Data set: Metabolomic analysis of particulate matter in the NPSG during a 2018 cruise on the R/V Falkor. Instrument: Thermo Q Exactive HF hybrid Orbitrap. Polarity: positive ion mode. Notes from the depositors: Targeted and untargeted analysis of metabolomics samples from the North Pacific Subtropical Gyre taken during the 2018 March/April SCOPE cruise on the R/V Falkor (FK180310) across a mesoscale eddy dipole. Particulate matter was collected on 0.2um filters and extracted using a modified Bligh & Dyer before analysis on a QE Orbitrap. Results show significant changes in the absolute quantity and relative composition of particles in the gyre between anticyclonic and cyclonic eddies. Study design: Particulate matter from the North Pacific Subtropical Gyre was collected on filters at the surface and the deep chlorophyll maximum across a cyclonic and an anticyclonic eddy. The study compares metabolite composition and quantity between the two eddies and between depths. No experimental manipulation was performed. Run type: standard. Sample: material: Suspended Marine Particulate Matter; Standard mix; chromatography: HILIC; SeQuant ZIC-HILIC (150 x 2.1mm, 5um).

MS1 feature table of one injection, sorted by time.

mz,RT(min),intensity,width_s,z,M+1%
539.815,21.08,3.9e4,4,-,-
98.991,21.10,2.0e5,14,-,-
178.963,21.10,1.8e5,16,-,-
95.050,21.10,1.2e5,5,-,-
245.935,21.10,1.1e5,14,-,-
90.526,21.10,8.3e4,23,-,-
289.958,21.10,4.0e4,29,-,-
244.934,21.11,3.2e5,15,-,-
310.906,21.11,6.0e4,13,-,-
360.323,21.11,4.3e4,5,-,-
260.912,21.13,1.2e5,15,-,-
165.012,21.13,1.1e5,16,-,-
99.532,21.13,7.5e4,32,-,-
300.904,21.13,6.5e4,11,-,-
180.960,21.13,6.2e4,10,-,-
284.927,21.14,3.2e5,16,-,-
163.033,21.14,2.3e5,22,-,-
203.956,21.14,1.7e5,19,-,-
94.546,21.16,2.5e5,12,-,-
123.055,21.16,1.5e5,51,-,-
144.928,21.16,1.4e5,15,-,-
218.955,21.16,1.3e5,14,-,-
246.932,21.16,1.1e5,14,-,-
140.017,21.16,1.1e5,11,-,-
286.924,21.16,9.9e4,14,-,-
129.061,21.16,7.1e4,4,-,-
288.924,21.16,6.6e4,14,-,-
316.188,21.16,4.2e4,9,-,-
115.095,21.16,4.2e4,290,-,-
136.950,21.17,3.5e5,14,-,-
160.965,21.17,2.4e5,15,-,-
416.870,21.17,2.2e5,13,1,30
161.999,21.17,2.2e5,13,-,-
482.842,21.17,1.9e5,12,-,-
229.950,21.17,1.7e5,16,-,-
548.814,21.17,1.4e5,5,-,-
285.928,21.17,1.3e5,14,-,-
177.055,21.17,1.1e5,502,-,-
588.806,21.17,8.9e4,8,-,-
376.878,21.17,8.7e4,7,-,-
140.082,21.17,8.4e4,6,-,-
123.965,21.17,7.9e4,32,-,-
326.884,21.17,7.8e4,9,-,-
341.157,21.17,5.5e4,5,-,-
350.899,21.19,2.9e5,18,1,29
561.808,21.20,7.1e4,8,-,-
105.043,21.22,9.6e4,9,-,-
111.039,21.22,9.6e4,10,-,-
334.898,21.23,1.7e5,10,-,-
654.778,21.23,1.5e5,5,-,-
506.834,21.23,9.3e4,5,-,-
64.987,21.23,6.9e4,9,-,-
334.865,21.25,2.7e5,25,-,-
129.032,21.25,2.6e5,8,-,-
425.853,21.25,2.4e5,20,-,-
266.929,21.25,2.4e5,22,-,-
98.072,21.25,1.4e5,42,-,-
95.050,21.25,1.3e5,17,-,-
149.060,21.25,1.1e5,507,-,-
189.957,21.25,1.0e5,14,-,-
83.039,21.25,9.3e4,12,-,-
188.948,21.25,9.2e4,8,-,-
455.845,21.26,3.0e5,21,-,-
382.866,21.26,2.8e5,9,-,-
275.940,21.26,1.5e5,4,-,-
505.839,21.26,1.3e5,8,-,-
652.757,21.26,9.3e4,10,-,-
478.839,21.28,1.4e5,7,-,-
94.546,21.29,2.6e5,11,-,-
540.847,21.29,1.5e5,6,-,-
532.834,21.29,1.1e5,5,-,-
84.056,21.29,9.6e4,76,-,-
294.952,21.31,3.5e5,23,-,-
532.814,21.31,3.4e5,22,-,-
413.873,21.31,2.8e5,17,-,-
700.765,21.31,2.8e5,15,-,-
638.778,21.31,2.6e5,21,-,-
440.829,21.31,2.2e5,24,-,-
544.829,21.31,1.6e5,21,-,-
213.939,21.31,1.3e5,7,-,-
497.831,21.31,1.3e5,12,-,-
498.356,21.31,1.2e5,6,-,-
228.940,21.31,1.2e5,18,-,-
531.816,21.32,3.6e5,22,-,-
546.793,21.32,2.8e5,22,-,-
242.914,21.32,2.3e5,24,-,-
234.077,21.32,1.8e5,23,-,-
549.366,21.32,1.3e5,6,-,-
253.105,21.32,1.2e5,20,-,-
414.850,21.34,2.5e5,25,-,-
480.821,21.34,2.0e5,23,-,-
444.873,21.34,1.9e5,18,-,-
761.292,21.34,1.7e5,14,-,-
646.307,21.34,1.6e5,8,-,-
537.874,21.35,3.0e5,14,-,-
542.318,21.35,2.4e5,17,-,-
94.547,21.35,2.2e5,9,-,-
731.761,21.35,1.8e5,14,-,-
529.356,21.35,1.7e5,16,-,-
445.854,21.35,1.4e5,14,-,-
